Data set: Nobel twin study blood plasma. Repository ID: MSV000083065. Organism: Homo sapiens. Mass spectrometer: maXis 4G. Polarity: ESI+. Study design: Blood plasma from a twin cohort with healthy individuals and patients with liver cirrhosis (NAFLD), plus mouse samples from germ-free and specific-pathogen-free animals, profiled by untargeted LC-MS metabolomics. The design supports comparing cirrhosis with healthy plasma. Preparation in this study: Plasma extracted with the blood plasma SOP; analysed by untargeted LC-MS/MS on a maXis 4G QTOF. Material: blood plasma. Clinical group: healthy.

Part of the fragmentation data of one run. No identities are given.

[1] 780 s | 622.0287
peak_mz: [212.914,221.025,227.920,244.924,245.946,269.941,272.946,290.929,311.952,331.951,335.189,393.969,435.224,477.981,539.975,540.011,558.021,573.490,619.411,619.536,620.401,622.029]
i: [3,3,3,6,4,3,3,5,4,3,3,8,3,3,3,6,4,3,4,3,3,100]

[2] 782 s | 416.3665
peak_mz: [123.082,135.081,150.068,151.077,152.081,177.091,191.108,192.112,205.124,416.367]
i: [3,3,9,77,13,9,20,3,3,100]

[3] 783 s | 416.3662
peak_mz: [123.081,137.063,150.070,151.077,152.082,153.085,165.092,173.098,177.091,191.108,192.111,205.125,416.366]
i: [6,2,11,71,13,3,2,2,8,11,3,4,100]

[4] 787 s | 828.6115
peak_mz: [125.001,184.075,185.077,808.587,809.588,810.599,811.604,826.595]
i: [7,100,5,10,7,12,6,4]

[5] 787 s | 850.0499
peak_mz: [86.097,126.004,128.109,184.075,245.936,250.909,299.927,675.975,807.999,809.000,834.618,835.603,846.630,847.636,850.051]
i: [5,4,3,100,4,3,4,4,100,13,5,6,9,4,18]

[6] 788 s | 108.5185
peak_mz: [88.004,98.450,99.513,108.520]
i: [26,16,55,100]

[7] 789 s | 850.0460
peak_mz: [86.095,125.000,166.065,184.074,185.075,205.205,227.925,303.987,305.978,355.058,369.355,655.967,667.524,668.523,675.982,694.004,807.998,808.999,810.014,834.605,847.599,847.666]
i: [6,8,7,85,17,6,12,10,14,6,6,7,11,10,7,7,100,14,7,14,10,10]

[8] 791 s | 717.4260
peak_mz: [81.072,93.919,137.099,151.114,183.994,184.075,193.159,239.239,263.234,375.268,441.217,442.240,497.281,498.285,499.305,575.505,576.515,587.506,653.516,715.540,715.579,717.428]
i: [3,3,5,11,3,24,6,4,5,3,7,3,64,12,3,39,9,3,3,3,5,100]

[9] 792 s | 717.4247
peak_mz: [122.112,151.114,163.112,184.075,193.162,221.164,228.155,247.171,282.280,283.286,441.218,443.225,497.279,498.283,575.503,576.513,577.519,578.520,714.449,715.500,715.583,717.426]
i: [5,5,5,46,7,5,5,7,5,9,19,6,87,7,40,16,10,4,4,6,8,100]

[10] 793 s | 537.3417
peak_mz: [95.086,123.042,135.041,140.081,142.066,188.884,198.863,199.099,203.055,251.813,256.015,256.265,266.805,272.996,282.286,284.284,318.795,407.733,489.807,527.323,535.321,537.337]
i: [6,4,5,4,8,4,3,5,4,4,4,4,4,4,10,4,5,3,10,4,4,100]

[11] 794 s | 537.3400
peak_mz: [121.103,123.120,155.067,215.092,236.987,249.788,282.281,283.261,283.288,293.137,306.198,335.139,349.235,351.153,389.760,409.235,471.788,492.491,494.979,501.465,534.500,537.343]
i: [5,8,8,10,6,5,17,5,7,6,5,5,5,4,7,6,5,6,4,5,6,100]

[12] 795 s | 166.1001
peak_mz: [80.946,107.061,108.057,109.102,124.087,137.096,148.088,149.072,150.099,151.041,166.099]
i: [10,8,9,7,24,9,8,12,5,9,100]

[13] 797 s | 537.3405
peak_mz: [90.976,101.061,138.052,184.072,204.880,206.879,216.092,256.262,280.874,281.306,282.281,283.301,311.145,339.151,371.144,381.821,453.785,489.809,534.458,535.329,535.419,537.340]
i: [3,4,3,7,3,4,4,8,3,4,14,6,5,5,4,5,3,5,5,5,5,100]

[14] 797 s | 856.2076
peak_mz: [184.076,207.036,225.043,267.003,269.999,281.047,283.051,299.062,301.062,305.984,307.977,355.075,356.068,357.066,361.018,371.111,372.104,373.096,374.097,431.098,852.495,856.206]
i: [100,17,19,20,10,12,15,27,17,27,9,25,22,35,11,15,34,19,12,16,19,91]

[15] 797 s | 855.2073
peak_mz: [104.108,184.074,223.064,224.070,225.048,267.000,269.006,285.009,299.065,305.986,355.073,356.071,357.073,359.031,361.030,371.103,372.102,373.101,446.119,851.502,852.491,855.211]
i: [6,23,8,7,8,13,6,13,11,25,33,17,10,13,6,17,12,13,9,9,9,100]

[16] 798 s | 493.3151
peak_mz: [85.029,139.074,141.124,155.067,172.145,173.064,181.047,195.101,200.052,203.066,206.100,254.088,377.227,453.335,453.755,454.342,489.808,490.436,491.203,491.294,491.445,493.314]
i: [4,5,5,7,5,5,4,7,5,6,6,5,5,9,6,13,11,5,7,6,5,100]

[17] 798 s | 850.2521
peak_mz: [104.107,147.066,184.074,223.062,225.043,239.092,267.000,281.052,283.052,285.012,286.012,297.086,299.065,305.977,355.072,356.074,359.029,371.103,372.111,445.119,808.001,809.004]
i: [30,24,75,25,20,18,35,28,21,37,19,22,48,30,89,32,28,100,19,42,64,22]

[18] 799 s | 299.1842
peak_mz: [109.104,136.088,143.085,167.065,212.026,215.092,218.935,227.046,229.219,238.902,241.909,242.137,253.174,257.155,297.243,299.185]
i: [10,10,7,5,10,4,8,8,10,7,5,7,11,6,6,100]

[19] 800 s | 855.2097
peak_mz: [107.091,184.075,194.053,218.954,225.045,229.014,268.002,281.050,285.010,297.085,305.979,355.073,359.037,360.035,372.106,430.103,446.121,809.015,834.592,851.501,852.501,855.210]
i: [12,100,11,11,16,11,11,17,18,13,64,11,12,21,31,13,11,13,15,54,13,86]

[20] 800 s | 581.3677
peak_mz: [80.946,133.973,138.011,165.087,173.138,183.039,187.112,188.064,199.096,215.192,239.080,245.229,295.269,359.933,378.801,452.379,457.413,497.938,524.293,561.314,579.345,581.368]
i: [7,10,9,11,10,8,7,8,11,7,7,7,7,7,7,16,7,7,9,7,15,100]

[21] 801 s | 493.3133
peak_mz: [153.071,155.068,175.113,187.038,208.891,215.787,233.187,235.125,293.156,302.822,365.003,368.131,370.679,377.156,381.174,409.799,426.797,451.314,452.367,453.346,489.797,493.315]
i: [5,5,6,5,7,11,5,5,5,5,5,5,6,6,7,6,7,8,27,10,11,100]

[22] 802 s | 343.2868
peak_mz: [123.116,126.951,133.974,184.075,185.078,195.063,203.881,216.879,217.876,224.237,258.913,259.035,264.272,265.279,266.270,289.187,299.029,310.081,322.932,327.090,341.273,341.330]
i: [13,15,14,100,12,12,13,8,11,13,9,13,39,8,13,16,8,10,10,20,21,11]

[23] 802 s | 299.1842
peak_mz: [113.135,154.130,162.910,163.081,184.894,198.154,213.032,222.771,233.900,239.091,242.260,252.881,257.165,297.095,297.143,299.184]
i: [8,3,5,5,11,6,8,6,5,3,2,6,9,7,9,100]

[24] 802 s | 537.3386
peak_mz: [132.104,138.912,164.090,198.085,209.106,216.095,233.190,282.287,343.822,354.814,363.176,384.796,450.792,459.218,465.251,470.990,488.811,489.799,499.517,535.283,535.326,537.341]
i: [5,6,5,4,4,4,4,13,5,4,5,4,5,4,7,4,6,13,4,5,6,100]

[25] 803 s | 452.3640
peak_mz: [131.087,137.007,160.969,177.087,185.079,187.036,245.865,251.052,258.051,284.822,354.202,370.783,373.301,396.779,407.226,428.204,449.282,449.342,450.242,450.287,450.749,452.362]
i: [6,6,6,6,7,22,7,6,9,7,7,7,8,7,7,9,19,6,8,11,8,100]

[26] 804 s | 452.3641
peak_mz: [114.064,118.087,164.951,178.056,187.039,199.007,211.087,215.091,235.024,275.159,283.120,283.813,338.100,351.179,353.140,386.825,388.207,394.936,418.280,449.291,450.293,452.365]
i: [5,7,5,5,6,4,5,8,5,5,6,7,5,6,5,5,4,5,8,5,36,100]

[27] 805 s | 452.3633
peak_mz: [90.979,97.101,137.060,140.060,151.153,162.909,186.065,215.795,216.003,219.216,251.123,279.895,299.876,337.172,342.194,387.004,391.162,419.195,439.142,449.296,450.294,452.360]
i: [9,10,9,9,10,9,11,16,9,9,10,10,11,19,9,10,10,14,14,24,28,100]

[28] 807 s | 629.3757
peak_mz: [117.957,133.063,144.060,181.082,190.907,218.089,226.047,231.928,371.108,408.338,434.805,445.149,465.199,468.357,491.000,595.336,622.669,626.296,626.348,626.396,627.267,629.375]
i: [5,4,5,4,6,5,4,4,4,4,3,4,4,4,5,5,4,6,4,15,5,100]

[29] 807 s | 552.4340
peak_mz: [80.950,81.069,92.949,119.087,135.122,145.104,146.104,149.098,159.117,183.119,209.138,211.149,223.112,250.173,295.248,333.266,426.798,460.379,473.904,527.994,536.996,552.440]
i: [19,18,29,36,20,46,20,22,27,20,39,30,20,18,22,28,31,30,18,18,22,100]

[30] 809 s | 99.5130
peak_mz: [88.006,97.010,97.053,97.103,98.010]
i: [100,55,10,5,10]

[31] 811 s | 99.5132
peak_mz: [78.999,83.998,88.004,88.065,89.004,93.001,97.007]
i: [100,83,88,85,88,73,79]

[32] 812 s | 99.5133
peak_mz: [79.002,88.005,89.003,97.010]
i: [32,89,20,100]

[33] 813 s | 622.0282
peak_mz: [116.072,123.058,165.939,190.902,232.925,243.937,250.763,265.947,269.939,272.173,283.947,290.930,300.108,328.973,333.953,391.995,453.885,477.991,540.012,604.600,605.595,622.030]
i: [6,5,4,7,6,6,5,5,5,4,5,4,5,5,5,5,5,9,15,7,7,100]

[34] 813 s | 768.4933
peak_mz: [86.096,124.936,125.000,146.006,164.007,167.979,184.075,185.075,226.024,625.518,626.534,765.524,766.534,768.494]
i: [8,4,10,3,4,10,100,4,5,12,4,8,5,38]

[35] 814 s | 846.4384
peak_mz: [146.980,184.073,212.919,227.928,243.909,245.927,246.908,305.978,482.143,530.143,540.177,541.287,644.605,725.541,802.383,808.002,808.997,828.421,829.431,842.420,843.660,844.524]
i: [16,68,12,12,13,13,14,16,13,14,19,14,14,15,15,74,23,100,84,15,14,13]

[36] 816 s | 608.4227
peak_mz: [89.061,97.103,108.027,135.090,182.111,184.897,223.034,241.108,308.156,309.205,310.315,326.169,331.188,439.360,443.143,539.282,566.206,596.578,605.332,605.494,606.538,608.421]
i: [3,2,2,3,3,2,3,2,2,3,3,3,3,2,2,3,3,4,2,4,2,100]

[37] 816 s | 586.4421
peak_mz: [79.071,101.052,110.020,177.112,189.159,207.046,226.107,250.062,251.131,306.130,362.190,418.249,419.257,474.312,475.317,530.378,531.380,554.427,583.257,583.380,583.494,586.443]
i: [16,11,11,10,11,11,11,19,13,57,46,79,12,100,34,46,21,12,17,16,16,92]

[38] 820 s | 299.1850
peak_mz: [90.979,123.085,147.096,170.902,211.107,213.088,218.885,235.027,237.206,251.916,253.186,265.021,297.167,299.183]
i: [8,12,7,4,7,4,5,11,6,12,6,4,6,100]

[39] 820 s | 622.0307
peak_mz: [101.072,166.960,206.970,242.926,244.941,245.941,268.925,282.287,393.975,400.070,413.984,415.350,457.974,475.996,477.997,540.011,558.023,583.456,602.547,604.625,619.406,622.028]
i: [5,4,6,4,4,4,4,5,5,4,5,4,4,4,6,8,4,6,4,4,5,100]

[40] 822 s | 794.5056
peak_mz: [117.062,124.939,125.002,142.948,146.981,167.981,182.984,184.075,185.076,185.992,226.024,265.256,542.497,613.519,662.923,727.589,751.486,790.555,791.532,791.583,792.574,794.508]
i: [4,9,11,4,6,13,5,100,15,10,8,4,5,5,5,4,4,7,4,4,8,97]

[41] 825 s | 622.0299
peak_mz: [125.992,171.060,211.028,220.138,246.919,251.087,274.935,289.937,315.174,331.958,340.704,369.169,393.967,416.952,439.212,456.004,477.997,540.008,583.463,619.895,620.443,622.028]
i: [4,6,5,5,5,6,5,6,5,10,4,5,5,4,4,6,5,5,8,5,9,100]

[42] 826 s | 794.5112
peak_mz: [80.950,86.098,124.941,146.982,167.981,184.074,185.079,185.991,226.022,349.218,482.246,607.470,608.463,651.543,667.498,725.557,751.478,760.504,790.541,790.580,792.601,794.509]
i: [8,6,9,6,10,80,11,8,7,4,4,4,6,4,3,4,5,3,9,8,5,100]

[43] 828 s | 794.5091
peak_mz: [86.097,124.937,146.981,167.980,184.074,185.080,185.989,191.913,226.023,350.216,363.912,543.490,680.544,725.554,751.467,752.485,790.528,790.611,791.545,792.566,792.600,794.511]
i: [6,8,14,13,100,8,8,5,7,4,4,5,4,10,17,5,10,5,6,6,8,87]

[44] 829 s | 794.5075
peak_mz: [97.062,124.938,142.949,146.984,167.980,176.994,182.978,184.075,185.077,185.991,232.068,295.801,339.288,424.248,542.492,651.564,666.487,726.563,790.539,791.562,792.593,794.507]
i: [4,16,7,10,16,4,6,100,5,5,4,4,4,4,4,5,6,4,7,7,10,98]

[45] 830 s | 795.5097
peak_mz: [124.938,124.998,146.985,151.149,166.067,167.981,182.981,184.075,185.078,185.991,223.089,226.028,237.922,286.009,542.494,559.317,666.488,720.558,751.457,791.587,792.583,795.510]
i: [9,5,5,3,5,17,5,100,7,5,4,4,3,4,5,4,4,4,6,4,9,48]

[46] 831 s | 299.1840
peak_mz: [80.950,121.101,126.063,158.970,162.903,178.069,184.088,184.895,187.097,202.870,225.096,240.123,252.942,253.070,257.913,267.018,279.229,299.185]
i: [5,4,3,4,3,4,4,9,3,4,3,4,5,4,4,6,3,100]

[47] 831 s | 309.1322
peak_mz: [80.949,82.945,97.102,121.063,137.137,140.908,161.132,169.043,193.120,195.085,217.123,221.963,226.111,237.910,256.878,261.952,265.084,269.298,280.243,307.193,307.235,309.132]
i: [50,19,8,10,9,37,12,10,11,13,8,10,8,13,9,20,10,9,10,19,15,100]

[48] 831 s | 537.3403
peak_mz: [89.058,95.082,170.054,195.044,225.044,265.018,266.287,279.278,282.282,299.305,316.098,319.787,367.228,394.251,405.223,406.336,449.167,471.803,475.363,535.326,535.396,537.341]
i: [13,14,12,14,11,13,14,12,37,12,16,11,15,12,11,14,11,32,13,29,14,100]

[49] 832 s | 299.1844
peak_mz: [81.033,101.083,139.078,161.090,163.910,171.190,173.091,184.890,185.072,185.889,220.971,235.916,253.189,266.992,297.091,299.185]
i: [3,4,6,3,6,4,6,5,5,4,4,3,6,2,3,100]

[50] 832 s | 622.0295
peak_mz: [123.045,125.989,137.054,167.937,173.097,227.926,229.926,232.098,245.937,246.930,293.877,303.102,313.004,395.974,455.000,475.976,477.988,536.149,539.999,558.017,603.623,622.030]
i: [7,8,5,5,6,5,9,5,6,8,7,6,7,8,6,5,10,7,14,6,5,100]

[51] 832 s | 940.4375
peak_mz: [120.971,145.981,146.983,164.009,184.076,226.024,254.998,305.987,432.793,463.226,632.508,729.480,730.482,764.425,768.096,768.494,769.493,770.528,772.525,773.533,781.837,804.553]
i: [24,12,21,18,36,14,13,25,12,14,24,22,18,15,12,36,24,15,100,39,14,11]

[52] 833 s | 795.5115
peak_mz: [124.938,124.999,125.132,130.097,133.106,137.060,146.981,167.979,184.074,185.080,185.991,190.904,349.219,655.571,727.567,751.462,791.533,791.576,792.590,793.585,793.635,795.520]
i: [7,5,3,3,3,3,12,14,100,15,9,3,4,3,4,3,5,5,6,4,3,36]

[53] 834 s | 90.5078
peak_mz: [79.000,83.997,88.005]
i: [18,16,100]

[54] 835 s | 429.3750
peak_mz: [82.946,95.084,109.031,115.967,137.036,157.007,163.096,165.090,166.095,168.016,177.086,191.108,205.119,216.150,217.162,227.271,247.129,255.062,347.054,390.983,411.363,429.369]
i: [10,11,18,9,17,10,10,47,11,10,10,13,10,11,10,24,11,18,10,10,11,100]

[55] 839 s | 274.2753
peak_mz: [79.090,80.948,106.086,107.966,149.974,202.865,212.232,213.114,219.059,254.252,256.119,256.260,257.148,259.071,274.279]
i: [9,8,7,4,7,4,6,7,7,4,4,9,7,4,100]

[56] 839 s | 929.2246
peak_mz: [216.109,225.044,267.001,285.015,305.980,339.813,355.071,360.034,372.107,415.202,419.006,430.098,441.235,445.114,625.527,693.531,793.006,794.496,802.539,809.534,925.038,929.224]
i: [25,50,27,35,52,28,55,28,67,29,31,43,31,30,34,33,32,26,29,30,86,100]

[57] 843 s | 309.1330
peak_mz: [80.948,82.945,135.000,140.904,162.977,228.963,249.141,263.001,263.038,286.032,291.194,309.133]
i: [49,26,11,13,7,7,12,8,10,14,10,100]

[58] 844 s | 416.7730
peak_mz: [80.897,80.947,82.945,109.104,135.079,153.021,157.011,173.085,184.075,190.904,204.058,221.040,247.879,281.146,283.989,289.049,291.127,300.183,305.205,354.112,393.154,414.287]
i: [17,100,50,16,15,14,15,14,32,13,13,14,13,12,14,14,16,15,13,19,13,31]

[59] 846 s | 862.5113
peak_mz: [146.983,184.072,225.973,247.100,260.034,268.063,299.269,407.189,554.851,603.571,621.486,622.486,692.505,745.423,794.505,802.452,804.556,805.580,808.581,860.494,860.596,862.502]
i: [100,31,14,22,16,16,16,17,15,14,24,25,36,17,20,15,59,22,15,21,15,84]

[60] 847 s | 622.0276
peak_mz: [90.976,101.072,125.132,137.093,171.029,186.996,247.934,250.913,266.843,271.128,283.839,284.815,307.822,331.949,416.110,476.036,481.242,540.011,601.605,618.833,619.501,622.028]
i: [17,12,9,6,7,8,12,7,7,7,8,7,6,9,7,7,6,7,7,7,6,100]
